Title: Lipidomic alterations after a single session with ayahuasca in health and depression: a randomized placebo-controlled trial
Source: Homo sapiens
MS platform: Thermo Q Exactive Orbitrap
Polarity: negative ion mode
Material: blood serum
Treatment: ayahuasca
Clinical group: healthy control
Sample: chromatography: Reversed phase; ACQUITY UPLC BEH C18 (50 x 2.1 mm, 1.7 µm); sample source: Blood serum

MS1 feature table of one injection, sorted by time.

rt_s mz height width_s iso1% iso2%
167 512.838 1.5e5 71 - -
167 367.885 8.8e4 13 - -
167 412.824 8.5e4 27 - -
168 140.973 1.7e5 6 - -
168 572.805 1.6e5 69 - -
168 112.002 1.0e5 82 - -
169 188.035 1.7e5 175 - -
169 165.019 9.0e4 93 - -
171 141.063 1.5e5 9 - -
172 141.011 3.0e5 24 - -
172 294.888 3.2e5 91 - -
172 312.899 3.2e5 92 20 -
172 494.828 1.3e5 47 37 -
172 452.873 1.0e5 52 - -
173 293.891 4.2e5 152 - -
173 508.812 1.9e5 71 46 36
173 534.820 1.2e5 42 - -
173 300.912 1.1e5 29 - -
174 125.900 9.0e4 29 - -
174 212.928 8.0e4 36 - -
175 467.312 2.1e5 9 - -
175 323.220 1.0e5 5 - -
175 452.294 9.4e4 21 - -
175 337.205 8.0e4 7 - -
175 434.861 4.8e5 87 - -
175 430.835 2.4e5 96 - -
175 172.966 9.9e4 35 - -
175 235.921 9.4e4 49 - -
176 453.198 1.7e5 6 - -
176 417.268 1.2e5 5 - -
177 372.865 2.1e5 80 - -
177 443.240 1.6e5 5 - -
177 293.945 1.3e5 35 - -
177 352.857 1.1e5 52 - -
177 628.746 9.4e4 27 - -
178 350.850 9.3e4 21 - -
178 376.944 9.1e4 56 - -
178 432.832 8.9e4 37 - -
182 146.960 1.6e5 21 - -
183 375.894 2.1e5 150 - -
183 141.011 3.0e5 14 - -
183 524.278 1.9e5 6 - -
183 329.160 1.1e5 25 - -
184 525.282 1.2e5 5 - -
184 431.835 1.0e5 7 - -
184 231.087 9.0e4 76 - -
186 146.960 1.5e5 15 - -
186 329.249 5.1e5 9 23 -
186 448.846 1.4e5 71 - -
188 393.904 2.4e5 143 - -
188 339.140 1.2e5 6 - -
188 172.950 9.6e4 17 - -
188 345.156 8.5e4 15 - -
189 141.027 8.1e4 24 - -
189 337.143 3.6e5 5 - -
190 347.171 2.9e5 7 - -
190 426.853 9.3e4 18 - -
191 373.187 1.0e5 16 - -
192 236.953 1.9e5 118 - -
192 168.030 1.1e5 60 - -
192 348.275 1.8e5 29 - -
194 433.955 1.6e5 147 - -
195 217.012 3.5e5 13 - -
195 301.011 1.3e5 28 - -
195 216.917 1.7e5 11 - -
195 146.918 8.8e4 118 - -
195 189.979 8.2e4 31 - -
195 331.176 8.1e4 7 - -
196 141.011 2.9e5 8 - -
196 500.278 2.3e5 7 - -
196 146.960 1.6e5 16 - -
196 357.975 1.1e5 23 - -
196 431.835 9.2e4 48 - -
196 172.950 9.1e4 9 - -
196 188.972 9.1e4 26 - -
196 275.971 8.5e4 10 - -
196 471.882 8.1e4 24 - -
196 146.974 8.0e4 4 - -
197 209.934 2.6e5 145 - -
197 568.948 1.2e5 18 - -
197 175.098 1.1e5 33 - -
198 147.970 8.2e4 12 - -
198 353.929 9.1e4 42 - -
199 412.950 1.3e5 55 - -
199 271.228 1.0e5 7 - -
199 313.165 9.2e4 73 - -
199 510.918 8.9e4 18 - -
199 171.020 8.8e4 63 - -
200 614.984 1.7e5 28 - -
200 434.932 1.7e5 15 - -
200 248.080 1.3e5 34 - -
200 521.237 8.8e4 7 - -
200 216.994 4.4e5 31 - -
200 217.013 4.0e5 34 - -
200 224.993 1.9e5 31 - -
200 237.950 1.4e5 73 - -
200 387.202 8.3e4 19 - -
201 295.920 2.5e5 106 - -
201 146.960 1.4e5 10 - -
201 216.986 1.0e5 15 - -
